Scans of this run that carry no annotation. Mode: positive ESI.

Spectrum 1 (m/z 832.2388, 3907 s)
    149.0449 | 28
    184.0735 | 42
    221.0845 | 46
    281.0514 | 44
    285.0099 | 19
    299.0620 | 32
    341.0181 | 24
    355.0704 | 100
    359.0289 | 17
    415.0373 | 23

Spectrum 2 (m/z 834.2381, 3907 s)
    149.0449 | 53
    184.0733 | 44
    221.0844 | 64
    281.0514 | 50
    285.0098 | 26
    299.0617 | 36
    341.0176 | 25
    355.0701 | 100
    356.0701 | 51
    357.0676 | 67

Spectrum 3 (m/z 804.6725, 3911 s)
    184.0595 | 100
    185.0259 | 19
    186.0015 | 4
    680.7769 | 4

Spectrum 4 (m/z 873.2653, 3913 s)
    184.0042 | 39
    185.0981 | 11
    599.5558 | 64
    687.7421 | 38
    688.7848 | 18
    813.6331 | 100
    814.8076 | 38
    829.4900 | 12
    854.9208 | 35
    855.8589 | 23

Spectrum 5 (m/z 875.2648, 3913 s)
    146.9818 | 63
    164.0088 | 18
    184.0732 | 91
    274.9680 | 27
    669.6142 | 20
    691.5991 | 64
    692.6024 | 33
    733.6130 | 28
    815.5911 | 100
    816.5979 | 52

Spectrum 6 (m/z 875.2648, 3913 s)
    600.6036 | 3
    601.6733 | 6
    689.7323 | 11
    690.7712 | 9
    733.7447 | 7
    734.7303 | 5
    751.6699 | 3
    815.6665 | 100
    816.6897 | 43
    831.7526 | 8

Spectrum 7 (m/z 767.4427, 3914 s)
    339.9733 | 16
    375.3439 | 41
    393.3447 | 100
    620.7007 | 15
    642.6392 | 18
    669.5398 | 11
    707.5627 | 16
    708.6345 | 9
    749.7617 | 18
    750.4776 | 25

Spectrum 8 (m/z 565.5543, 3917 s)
    127.1042 | 16
    141.0546 | 18
    155.1164 | 21
    169.1318 | 21
    183.1596 | 23
    239.1947 | 16
    253.2487 | 45
    291.3261 | 43
    297.2960 | 42
    309.3340 | 100

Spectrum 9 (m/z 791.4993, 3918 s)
    183.9600 | 23
    321.8965 | 21
    417.4274 | 49
    435.4262 | 100
    605.6027 | 10
    606.5708 | 59
    645.6345 | 13
    667.7538 | 12
    772.9188 | 7
    774.2695 | 27

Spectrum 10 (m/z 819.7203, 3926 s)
    183.9667 | 100
    184.9899 | 25
    185.9887 | 8
    634.6513 | 8
    678.7214 | 4
    801.7319 | 17
    819.7252 | 17

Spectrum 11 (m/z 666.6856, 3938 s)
    311.3093 | 19
    553.5350 | 6
    554.5045 | 5
    606.5658 | 7
    608.6987 | 16
    609.6101 | 15
    610.4794 | 48
    631.6108 | 13
    648.7011 | 100
    649.6451 | 17

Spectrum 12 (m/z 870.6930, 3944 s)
    183.9442 | 100
    606.5115 | 4
    685.6072 | 6
    811.6293 | 5
    812.7760 | 6
    852.8296 | 10

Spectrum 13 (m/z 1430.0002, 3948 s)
    576.6917 | 100
    577.7004 | 75
    603.5947 | 36
    802.5938 | 51
    822.6704 | 37
    851.6215 | 65
    852.4725 | 58
    853.7028 | 71
    854.4576 | 42
    1412.2025 | 44

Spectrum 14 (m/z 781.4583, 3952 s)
    340.0582 | 17
    389.4196 | 38
    407.4043 | 100
    764.2781 | 28

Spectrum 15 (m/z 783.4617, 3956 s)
    340.0847 | 22
    342.0901 | 15
    389.4440 | 43
    407.4265 | 100
    408.4987 | 73
    409.4914 | 61
    723.6526 | 16
    724.6808 | 13
    765.6364 | 21
    766.4846 | 48

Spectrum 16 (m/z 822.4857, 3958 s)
    183.9669 | 100
    639.6043 | 4
    681.6314 | 4
    698.7714 | 4
    724.5063 | 4
    763.6080 | 93
    779.6815 | 8
    803.9726 | 3
    804.7509 | 5

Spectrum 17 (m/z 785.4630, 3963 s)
    183.9369 | 55
    391.4443 | 49
    392.4410 | 42
    408.4855 | 52
    409.4602 | 100
    411.4684 | 22
    725.5367 | 53
    741.6562 | 33
    767.7492 | 58
    768.5251 | 36

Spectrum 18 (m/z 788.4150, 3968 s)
    183.9937 | 57
    392.3703 | 6
    393.3180 | 7
    449.4419 | 3
    603.7297 | 5
    647.6973 | 100
    769.7479 | 3
    770.8099 | 4

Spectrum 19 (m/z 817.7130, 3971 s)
    184.0257 | 100
    185.0381 | 4
    799.8464 | 12

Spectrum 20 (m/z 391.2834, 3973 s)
    71.0973 | 12
    113.0153 | 30
    148.9564 | 100
    166.9941 | 20
    261.0603 | 23
    278.0440 | 3
    279.1418 | 95
    373.3828 | 12
    374.2399 | 3

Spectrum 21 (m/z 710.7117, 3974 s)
    411.3849 | 47
    439.3766 | 33
    465.4282 | 47
    493.4963 | 40
    521.4819 | 52
    549.5093 | 29
    652.7654 | 44
    692.8846 | 60
    693.6156 | 100
    710.7089 | 98

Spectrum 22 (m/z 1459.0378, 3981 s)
    754.8219 | 46
    857.5724 | 65
    858.6635 | 100
    876.5569 | 97
    884.4268 | 60
    885.5979 | 60
    1399.4148 | 48
    1401.4292 | 79
    1440.0565 | 60
    1441.3540 | 50

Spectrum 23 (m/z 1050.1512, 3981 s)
    268.3002 | 12
    269.3035 | 8
    296.3314 | 12
    297.3348 | 9
    507.5692 | 6
    508.5727 | 3
    524.5766 | 50
    525.5800 | 100
    526.5831 | 54

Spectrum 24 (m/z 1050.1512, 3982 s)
    524.7629 | 65
    525.6539 | 100
    526.5979 | 41

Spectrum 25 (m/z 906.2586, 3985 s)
    149.0448 | 30
    184.0733 | 100
    221.0844 | 40
    225.0434 | 21
    281.0514 | 28
    341.0174 | 43
    342.0184 | 26
    355.0700 | 45
    356.0704 | 30
    359.0287 | 33

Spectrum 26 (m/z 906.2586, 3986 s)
    149.0449 | 11
    184.0734 | 100
    185.0770 | 11
    221.0845 | 18
    225.0429 | 8
    281.0513 | 13
    299.0622 | 8
    341.0178 | 21
    355.0704 | 26
    359.0288 | 14

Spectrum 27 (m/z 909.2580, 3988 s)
    149.0449 | 80
    184.0734 | 81
    221.0845 | 100
    341.0174 | 59
    342.0185 | 58
    343.0153 | 56
    355.0702 | 82
    356.0703 | 72
    357.0676 | 64
    359.0286 | 52

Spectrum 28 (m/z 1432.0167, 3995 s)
    575.8136 | 28
    576.7214 | 33
    580.7047 | 27
    849.6582 | 48
    1175.3229 | 38
    1194.2778 | 22
    1200.5804 | 29
    1224.3951 | 30
    1413.2286 | 36
    1414.3890 | 100

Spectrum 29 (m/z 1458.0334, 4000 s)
    604.6914 | 56
    605.6947 | 47
    852.6990 | 86
    854.6561 | 50
    857.6320 | 39
    878.7290 | 48
    879.6630 | 56
    881.7233 | 71
    1440.1002 | 100
    1440.9016 | 38

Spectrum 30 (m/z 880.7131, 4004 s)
    184.0177 | 100
    184.9807 | 6
    186.0720 | 3
    592.5977 | 4
    739.7892 | 62
    820.8195 | 5
    821.8111 | 14
    862.9014 | 10

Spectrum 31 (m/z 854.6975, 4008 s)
    184.0081 | 100
    713.8707 | 4
    794.7623 | 9
    795.7447 | 10
    810.8585 | 4
    811.8071 | 4
    836.9016 | 4

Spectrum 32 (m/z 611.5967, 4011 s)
    149.0450 | 36
    221.0837 | 44
    281.0515 | 30
    285.0091 | 27
    285.1384 | 18
    339.3418 | 19
    355.0717 | 76
    356.0701 | 100
    357.0677 | 33
    496.9177 | 18

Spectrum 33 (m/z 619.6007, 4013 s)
    149.0874 | 7
    163.0521 | 7
    205.1325 | 6
    261.3056 | 6
    297.2737 | 6
    345.3386 | 54
    363.3551 | 100
    373.3756 | 11
    391.3788 | 21
    601.6740 | 22

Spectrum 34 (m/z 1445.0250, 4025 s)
    577.6233 | 51
    681.5859 | 48
    817.6597 | 61
    851.5195 | 57
    867.6361 | 93
    869.7236 | 68
    879.6504 | 56
    1384.1362 | 100
    1426.4625 | 62
    1427.4211 | 77

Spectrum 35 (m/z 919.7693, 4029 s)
    550.4961 | 35
    636.8191 | 27
    639.1097 | 38
    735.7079 | 23
    832.7715 | 27
    859.7985 | 100
    860.7510 | 77
    884.2374 | 24
    900.9856 | 39
    901.8740 | 64

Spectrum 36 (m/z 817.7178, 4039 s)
    184.0074 | 100
    184.9807 | 7
    676.7901 | 19
    693.7438 | 4
    799.8056 | 14

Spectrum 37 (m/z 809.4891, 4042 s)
    340.0583 | 15
    417.5045 | 47
    435.5098 | 100
    791.7391 | 5
    792.5652 | 15

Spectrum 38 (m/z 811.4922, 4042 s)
    184.1404 | 5
    340.1055 | 19
    341.0838 | 13
    342.0921 | 13
    435.5219 | 100
    751.7775 | 17
    752.7149 | 13
    767.8297 | 7
    793.4113 | 22
    794.4595 | 38

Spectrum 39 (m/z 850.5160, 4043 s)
    146.9818 | 29
    184.0733 | 100
    185.0770 | 4
    274.9674 | 4
    645.6167 | 18
    667.6015 | 18
    791.5934 | 49

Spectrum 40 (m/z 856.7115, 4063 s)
    183.9903 | 100
    184.9577 | 3
    715.7495 | 8
    797.6127 | 4
    838.8575 | 5

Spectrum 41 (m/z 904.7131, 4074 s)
    183.9342 | 71
    581.5145 | 19
    603.6249 | 14
    605.6575 | 26
    629.5630 | 13
    843.7419 | 17
    844.7369 | 89
    845.6921 | 100
    886.9855 | 24
    887.8080 | 26

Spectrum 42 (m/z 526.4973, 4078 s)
    268.2996 | 1
    269.3036 | 1
    296.3320 | 1
    297.3348 | 1
    507.5702 | 1
    526.4982 | 100

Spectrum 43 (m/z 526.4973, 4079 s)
    525.7831 | 22
    526.6138 | 100

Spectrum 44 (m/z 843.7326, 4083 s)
    183.9791 | 100
    184.9357 | 3
    702.7591 | 5
    719.7828 | 10
    825.8463 | 32

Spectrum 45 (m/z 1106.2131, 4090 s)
    296.3315 | 5
    297.3350 | 4
    552.6089 | 56
    553.6118 | 100
    554.6147 | 48
    555.6159 | 4

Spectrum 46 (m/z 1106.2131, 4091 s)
    552.9114 | 91
    553.6394 | 100
    554.4891 | 30

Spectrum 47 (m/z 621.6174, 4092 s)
    169.0473 | 32
    183.0705 | 33
    211.1274 | 31
    225.2077 | 32
    239.1763 | 46
    297.3219 | 44
    309.3723 | 52
    347.3481 | 66
    365.3551 | 100
    603.6718 | 37

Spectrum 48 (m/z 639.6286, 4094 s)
    173.0847 | 17
    201.0966 | 72
    242.2094 | 9
    399.4202 | 11
    457.4809 | 8
    579.6402 | 17
    581.5521 | 10
    604.7560 | 9
    621.6430 | 100
    622.6565 | 37

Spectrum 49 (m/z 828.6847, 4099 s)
    183.9879 | 100
    392.3744 | 4
    687.6985 | 7
    769.6989 | 6
    810.8972 | 7
    811.9229 | 3

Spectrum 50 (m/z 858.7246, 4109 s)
    184.0359 | 62
    185.0007 | 16
    186.0035 | 7
    717.7849 | 100
    799.7364 | 3
    840.9894 | 5

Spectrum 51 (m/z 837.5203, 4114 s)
    340.0491 | 13
    463.5341 | 100
    778.7609 | 14
    820.0338 | 5
    820.6979 | 11

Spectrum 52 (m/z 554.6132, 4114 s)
    296.3318 | 28
    297.3352 | 36
    298.3385 | 4
    300.3265 | 3
    301.3298 | 4
    535.6021 | 23
    536.6053 | 6
    554.6152 | 100

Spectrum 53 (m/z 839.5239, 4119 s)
    445.4716 | 52
    446.4925 | 34
    463.4763 | 89
    464.4695 | 54
    465.4968 | 100
    779.6640 | 63
    780.7407 | 82
    792.5245 | 17
    821.8190 | 19
    822.5464 | 32

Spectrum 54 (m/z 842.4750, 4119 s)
    183.9963 | 15
    287.2566 | 8
    392.2818 | 9
    495.4698 | 37
    521.5005 | 77
    543.5585 | 8
    569.5133 | 20
    597.5732 | 24
    625.5781 | 28
    825.6956 | 100

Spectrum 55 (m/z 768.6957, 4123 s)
    494.4857 | 49
    495.4745 | 83
    496.5075 | 81
    497.4947 | 78
    522.5148 | 75
    523.5117 | 100
    550.5538 | 49
    551.5369 | 68
    627.5781 | 70
    709.5480 | 51

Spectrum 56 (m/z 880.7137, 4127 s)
    183.9934 | 61
    311.2869 | 5
    535.5385 | 76
    595.5488 | 5
    605.6608 | 4
    635.6525 | 6
    819.7737 | 6
    820.6846 | 100
    821.6941 | 78
    863.7910 | 22

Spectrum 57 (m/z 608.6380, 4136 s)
    282.3152 | 14
    284.2949 | 57
    285.2979 | 48
    296.3314 | 100
    300.3262 | 91
    340.3576 | 43
    341.3606 | 54
    352.3937 | 93
    356.3888 | 60
    590.6597 | 70

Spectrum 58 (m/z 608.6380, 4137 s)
    139.1125 | 3
    153.0672 | 3
    285.3474 | 9
    300.3429 | 10
    341.4196 | 15
    370.4168 | 5
    552.4351 | 11
    590.2601 | 9
    591.0387 | 27
    591.7678 | 100

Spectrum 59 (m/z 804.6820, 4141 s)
    183.9802 | 100
    185.0473 | 4
    533.5381 | 3
    605.6033 | 19
    663.5245 | 4
    745.6054 | 3
    786.8279 | 7
    787.7111 | 6

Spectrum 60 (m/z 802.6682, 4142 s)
    183.9554 | 100
    566.6887 | 4
    573.5848 | 3
    661.7141 | 12
    759.6133 | 3
    783.8422 | 8
    784.8859 | 13

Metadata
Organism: Homo sapiens
Instrument: LTQ Orbitrap Velos
Treatment: icMERS-CoV infection
Material: Calu-3 2B4 cells
Time: 7 hours
Method: lipidomics, positive mode
Data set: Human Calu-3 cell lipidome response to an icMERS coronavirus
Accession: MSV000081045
